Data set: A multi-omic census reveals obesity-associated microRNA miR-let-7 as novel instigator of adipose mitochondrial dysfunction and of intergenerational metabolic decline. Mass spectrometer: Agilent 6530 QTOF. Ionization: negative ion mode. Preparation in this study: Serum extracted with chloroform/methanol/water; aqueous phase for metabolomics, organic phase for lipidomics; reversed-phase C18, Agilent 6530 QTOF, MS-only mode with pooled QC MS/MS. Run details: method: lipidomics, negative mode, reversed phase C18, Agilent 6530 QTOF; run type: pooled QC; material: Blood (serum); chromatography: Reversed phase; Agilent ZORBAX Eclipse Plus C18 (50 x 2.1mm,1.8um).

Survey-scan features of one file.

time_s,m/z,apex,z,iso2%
744,337.231,1.4e3,-,-
744,294.181,1.2e3,-,-
744,363.138,1.1e3,-,-
745,101.018,1.7e3,-,-
745,146.968,1.6e3,-,-
745,353.203,1.5e3,-,-
745,238.997,1.3e3,-,-
745,144.997,1.1e3,-,-
745,307.999,1.6e3,-,-
745,233.032,1.4e3,-,-
745,650.993,1.4e3,-,-
745,486.989,1.3e3,-,-
745,270.090,1.2e3,-,-
746,307.029,2.4e3,-,-
746,100.999,2.2e3,-,-
746,449.014,1.6e3,-,-
746,423.129,1.5e3,-,-
746,311.166,1.2e3,-,-
746,159.076,2.6e3,-,-
746,169.062,1.2e3,-,-
747,179.059,1.8e3,-,-
747,241.095,1.4e3,-,-
747,353.207,1.4e3,-,-
747,139.008,1.2e3,-,-
748,554.009,2.1e3,-,-
748,274.963,1.2e3,-,-
748,365.028,2.5e3,-,-
748,356.965,1.6e3,-,-
748,551.283,1.1e3,-,-
749,523.001,2.0e3,-,-
749,382.130,1.3e3,-,-
749,282.249,1.4e3,-,-
749,547.017,1.3e3,-,-
749,1125.038,1.2e3,-,-
749,483.132,1.1e3,-,-
750,169.059,1.1e3,-,-
750,325.180,1.6e3,-,-
750,612.313,1.4e3,-,-
750,381.223,1.1e3,-,-
751,352.213,1.8e3,-,-
751,101.019,1.8e3,-,-
751,170.010,1.2e3,-,-
751,486.995,1.1e3,-,-
751,217.122,2.1e3,-,-
751,225.023,1.9e3,-,-
751,203.100,1.2e3,-,-
752,341.110,2.1e3,-,-
752,469.202,2.8e3,-,-
752,202.033,1.3e3,-,-
752,978.993,1.3e3,-,-
753,814.992,1.4e3,-,-
753,238.999,1.6e3,-,-
753,375.179,1.5e3,-,-
754,423.125,1.7e3,-,-
754,219.004,1.2e3,-,-
754,977.010,1.1e3,-,-
755,482.152,1.3e3,-,-
755,1094.992,1.2e3,-,-
755,227.200,1.2e3,-,-
755,311.168,1.6e3,-,-
755,212.100,1.5e3,-,-
756,745.034,1.6e3,-,-
756,373.201,1.4e3,-,-
756,464.141,1.4e3,-,-
756,850.991,1.2e3,-,-
756,174.005,1.1e3,-,-
756,297.082,1.1e3,-,-
757,693.010,1.7e3,-,-
757,650.989,1.3e3,-,-
757,440.998,2.4e3,-,-
757,799.032,1.2e3,-,-
758,113.071,3.0e3,-,-
758,311.163,1.5e3,-,-
758,303.004,1.2e3,-,-
758,253.033,2.2e3,-,-
758,465.015,1.6e3,-,-
758,711.021,1.3e3,-,-
758,827.012,1.2e3,-,-
758,547.018,1.2e3,-,-
758,203.103,1.1e3,-,-
758,170.006,1.1e3,-,-
758,702.027,1.1e3,-,-
759,382.137,1.3e3,-,-
759,217.163,1.2e3,-,-
759,423.132,1.1e3,-,-
759,155.029,2.0e3,-,-
759,523.001,1.9e3,-,-
760,301.007,1.7e3,-,-
760,464.135,1.4e3,-,-
760,422.994,1.3e3,-,-
760,375.183,1.3e3,-,-
761,447.021,3.3e3,-,-
761,718.017,1.5e3,-,-
761,363.251,1.1e3,-,-
762,539.001,2.6e3,1,-
762,225.026,2.2e3,-,-
762,101.017,1.7e3,-,-
762,890.982,1.3e3,-,-
762,656.886,1.1e3,-,-
762,529.010,2.0e3,-,-
